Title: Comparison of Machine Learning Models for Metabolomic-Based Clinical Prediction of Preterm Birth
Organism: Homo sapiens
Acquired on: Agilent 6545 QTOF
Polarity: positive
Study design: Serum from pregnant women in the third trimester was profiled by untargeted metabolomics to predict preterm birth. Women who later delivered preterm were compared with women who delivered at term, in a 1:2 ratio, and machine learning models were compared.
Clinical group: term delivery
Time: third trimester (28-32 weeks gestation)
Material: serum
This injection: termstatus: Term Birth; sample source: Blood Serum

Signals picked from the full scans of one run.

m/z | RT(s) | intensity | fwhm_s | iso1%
171.085 | 498 | 1.6e3 | 3 | 19
396.239 | 499 | 1.4e3 | 14 | 42
341.168 | 499 | 1.0e3 | 5 | -
540.357 | 499 | 8.9e2 | 11 | -
517.842 | 499 | 1.7e3 | 10 | -
520.320 | 499 | 2.8e3 | 11 | 54
157.083 | 499 | 1.4e3 | 133 | -
393.761 | 499 | 8.0e2 | 13 | -
498.809 | 500 | 1.5e3 | 12 | -
725.462 | 500 | 9.5e2 | 15 | -
393.187 | 501 | 3.5e3 | 4 | 17
84.960 | 501 | 2.5e3 | 123 | -
280.188 | 501 | 1.7e3 | 4 | 18
495.829 | 501 | 1.5e3 | 11 | 62
126.075 | 501 | 7.9e2 | 3 | -
676.481 | 501 | 8.2e2 | 13 | -
309.130 | 501 | 4.6e3 | 4 | -
681.436 | 501 | 2.1e3 | 14 | -
476.796 | 501 | 1.3e3 | 11 | -
498.307 | 502 | 2.9e3 | 12 | -
254.120 | 502 | 1.6e3 | 4 | -
632.455 | 502 | 1.2e3 | 12 | 39
204.090 | 503 | 2.3e3 | 3 | 24
279.192 | 503 | 1.2e3 | 9 | -
306.190 | 503 | 7.7e2 | 6 | -
637.410 | 503 | 3.7e3 | 14 | 30
255.156 | 503 | 2.1e3 | 3 | -
473.816 | 503 | 1.3e3 | 9 | -
263.161 | 503 | 5.7e3 | 4 | 14
593.385 | 503 | 5.0e3 | 13 | -
369.225 | 503 | 3.3e3 | 4 | -
351.215 | 503 | 2.9e3 | 3 | 32
386.252 | 503 | 2.9e3 | 3 | 24
476.294 | 503 | 2.5e3 | 11 | -
333.166 | 503 | 1.6e3 | 4 | 22
407.201 | 503 | 1.4e3 | 11 | -
251.162 | 503 | 1.1e3 | 4 | -
225.148 | 503 | 8.5e2 | 5 | -
341.119 | 504 | 1.3e3 | 4 | -
265.149 | 504 | 1.3e3 | 4 | -
432.309 | 504 | 1.9e3 | 4 | 29
414.298 | 505 | 2.9e3 | 3 | 27
474.316 | 505 | 7.8e2 | 8 | 41
269.171 | 505 | 2.4e3 | 4 | -
454.281 | 505 | 2.0e3 | 12 | -
244.637 | 505 | 1.3e3 | 4 | -
114.502 | 505 | 1.2e3 | 4 | -
172.052 | 505 | 1.1e3 | 3 | -
467.166 | 505 | 2.9e3 | 3 | 25
307.047 | 505 | 2.6e3 | 4 | 17
137.523 | 505 | 1.5e3 | 4 | -
242.069 | 505 | 1.2e3 | 3 | -
93.989 | 505 | 9.8e2 | 4 | -
275.161 | 506 | 1.6e3 | 13 | 25
121.028 | 506 | 1.2e3 | 4 | -
181.038 | 506 | 9.0e2 | 5 | -
299.182 | 506 | 4.3e3 | 4 | 20
588.429 | 506 | 1.9e3 | 13 | -
455.223 | 506 | 1.0e3 | 6 | -
454.782 | 506 | 9.8e2 | 11 | 43
451.803 | 506 | 9.4e2 | 11 | -
544.403 | 507 | 2.6e3 | 12 | 25
594.388 | 507 | 1.4e3 | 12 | 23
251.127 | 507 | 1.1e3 | 4 | -
379.207 | 507 | 9.9e2 | 5 | -
500.377 | 508 | 3.2e3 | 10 | -
437.192 | 508 | 3.0e3 | 4 | 23
417.246 | 508 | 7.4e2 | 6 | -
112.956 | 509 | 7.5e2 | 74 | -
432.268 | 509 | 1.5e3 | 11 | 45
228.101 | 509 | 9.7e2 | 4 | -
476.618 | 509 | 7.9e2 | 9 | 74
439.228 | 509 | 4.8e3 | 4 | 20
506.336 | 509 | 2.0e3 | 11 | -
505.279 | 509 | 9.5e2 | 3 | -
501.381 | 510 | 8.8e2 | 11 | -
457.355 | 510 | 8.1e2 | 10 | -
319.150 | 510 | 1.7e3 | 4 | 17
411.198 | 510 | 8.9e2 | 6 | -
330.299 | 511 | 9.6e2 | 4 | -
461.943 | 511 | 7.7e2 | 10 | 101
462.310 | 512 | 2.5e3 | 9 | -
656.928 | 512 | 8.5e2 | 12 | 61
339.176 | 512 | 5.7e3 | 4 | 16
231.135 | 512 | 1.6e3 | 4 | -
659.406 | 512 | 1.1e3 | 11 | 77
171.138 | 512 | 8.8e2 | 4 | -
153.127 | 512 | 8.0e2 | 5 | -
456.351 | 512 | 3.2e3 | 11 | -
410.254 | 512 | 1.0e3 | 10 | -
513.312 | 512 | 8.8e2 | 15 | -
369.226 | 513 | 3.8e3 | 4 | 20
213.096 | 513 | 1.7e3 | 4 | 34
331.150 | 513 | 1.6e3 | 4 | -
634.916 | 513 | 8.7e2 | 12 | 36
253.120 | 513 | 7.6e2 | 3 | -
209.153 | 513 | 2.6e3 | 4 | 18
284.221 | 513 | 2.3e3 | 3 | -
305.208 | 513 | 8.1e2 | 9 | -
176.143 | 513 | 4.6e3 | 3 | 14
281.171 | 513 | 1.5e3 | 8 | 17
404.262 | 513 | 9.2e2 | 4 | -
483.255 | 513 | 9.0e2 | 7 | -
233.609 | 513 | 8.6e2 | 4 | -
297.176 | 514 | 1.1e3 | 4 | -
305.171 | 514 | 7.4e2 | 9 | -
160.956 | 514 | 9.6e2 | 87 | -
347.246 | 515 | 1.4e3 | 5 | 29
488.822 | 515 | 1.0e3 | 12 | -
637.895 | 515 | 9.6e2 | 11 | -
615.380 | 515 | 1.7e3 | 11 | 65
415.210 | 515 | 1.1e3 | 4 | -
186.185 | 516 | 2.4e3 | 4 | 13
412.325 | 516 | 1.9e3 | 10 | -
612.902 | 516 | 1.2e3 | 10 | 28
321.166 | 516 | 1.1e3 | 5 | -
128.951 | 517 | 2.4e3 | 132 | -
207.135 | 517 | 1.0e3 | 5 | -
613.404 | 517 | 7.9e2 | 11 | -
347.181 | 517 | 2.9e3 | 4 | 24
563.338 | 517 | 7.6e2 | 9 | -
195.583 | 517 | 1.2e3 | 4 | -
405.186 | 517 | 7.6e2 | 4 | -
491.298 | 518 | 1.2e3 | 17 | -
593.869 | 518 | 1.2e3 | 12 | -
315.155 | 518 | 9.5e2 | 6 | -
466.808 | 518 | 1.3e3 | 14 | 51
568.876 | 518 | 1.2e3 | 10 | 32
379.207 | 518 | 1.1e3 | 4 | -
467.223 | 518 | 8.2e2 | 8 | -
469.286 | 518 | 1.8e3 | 13 | 48
277.140 | 518 | 1.4e3 | 5 | -
348.989 | 519 | 4.1e3 | 5 | 9
273.145 | 519 | 4.0e3 | 3 | 16
571.354 | 519 | 2.1e3 | 11 | 59
447.273 | 519 | 2.1e3 | 14 | 17
590.889 | 519 | 1.2e3 | 12 | -
135.080 | 519 | 1.0e3 | 4 | -
261.145 | 519 | 1.0e3 | 4 | -
317.135 | 519 | 4.5e3 | 3 | 14
251.163 | 519 | 2.6e3 | 4 | 18
329.004 | 519 | 1.9e3 | 6 | -
327.006 | 519 | 1.8e3 | 6 | -
98.984 | 519 | 1.8e3 | 6 | -
239.124 | 519 | 1.2e3 | 4 | -
352.983 | 519 | 1.1e3 | 6 | -
519.312 | 519 | 9.2e2 | 11 | -
289.176 | 520 | 1.6e3 | 4 | -
252.122 | 520 | 1.5e3 | 5 | -
407.202 | 520 | 2.8e3 | 4 | 19
591.389 | 520 | 7.8e2 | 11 | -
186.956 | 520 | 1.7e3 | 87 | -
569.377 | 520 | 7.8e2 | 10 | -
330.299 | 521 | 1.7e3 | 4 | 25
339.213 | 521 | 1.2e3 | 3 | -
444.795 | 521 | 1.5e3 | 14 | 62
255.194 | 521 | 1.2e3 | 5 | 27
546.863 | 521 | 1.1e3 | 11 | 68
271.189 | 522 | 2.4e3 | 3 | 15
345.202 | 522 | 2.0e3 | 5 | 21
164.077 | 522 | 1.6e3 | 4 | -
237.184 | 522 | 8.0e2 | 4 | -
371.325 | 522 | 2.3e3 | 4 | 22
184.590 | 522 | 1.9e3 | 4 | 23
341.171 | 522 | 1.4e3 | 6 | 22
327.155 | 522 | 1.2e3 | 4 | -
447.775 | 522 | 9.5e2 | 14 | -
425.762 | 522 | 1.4e3 | 12 | -
549.843 | 522 | 1.3e3 | 12 | -
200.106 | 523 | 3.2e3 | 3 | 22
399.212 | 523 | 8.0e2 | 5 | -
220.619 | 523 | 7.4e2 | 3 | -
257.174 | 523 | 3.5e3 | 4 | -
422.782 | 523 | 1.9e3 | 13 | -
517.275 | 523 | 1.8e3 | 4 | 26
400.769 | 523 | 1.7e3 | 13 | -
425.260 | 523 | 2.8e3 | 13 | 18
265.140 | 524 | 1.7e3 | 4 | -
445.200 | 524 | 1.2e3 | 9 | -
403.247 | 524 | 3.3e3 | 13 | 12
527.328 | 524 | 1.9e3 | 11 | -
363.176 | 524 | 2.1e3 | 4 | -
195.583 | 524 | 1.2e3 | 5 | -
524.850 | 524 | 1.1e3 | 12 | -
179.106 | 524 | 8.3e2 | 4 | -
316.187 | 525 | 1.2e3 | 6 | -
401.271 | 525 | 9.0e2 | 10 | -
475.286 | 525 | 1.1e3 | 9 | 39
527.829 | 525 | 1.1e3 | 12 | -
235.166 | 525 | 1.6e3 | 6 | -
403.749 | 525 | 1.3e3 | 12 | 30
783.505 | 525 | 9.5e2 | 12 | -
379.171 | 526 | 1.2e3 | 5 | -
309.159 | 526 | 2.6e3 | 4 | 26
734.523 | 526 | 1.1e3 | 13 | 38
502.837 | 526 | 9.1e2 | 11 | -
423.284 | 526 | 8.5e2 | 10 | -
740.482 | 527 | 7.7e2 | 11 | -
237.145 | 527 | 7.6e2 | 6 | -
412.320 | 527 | 4.1e3 | 5 | 25
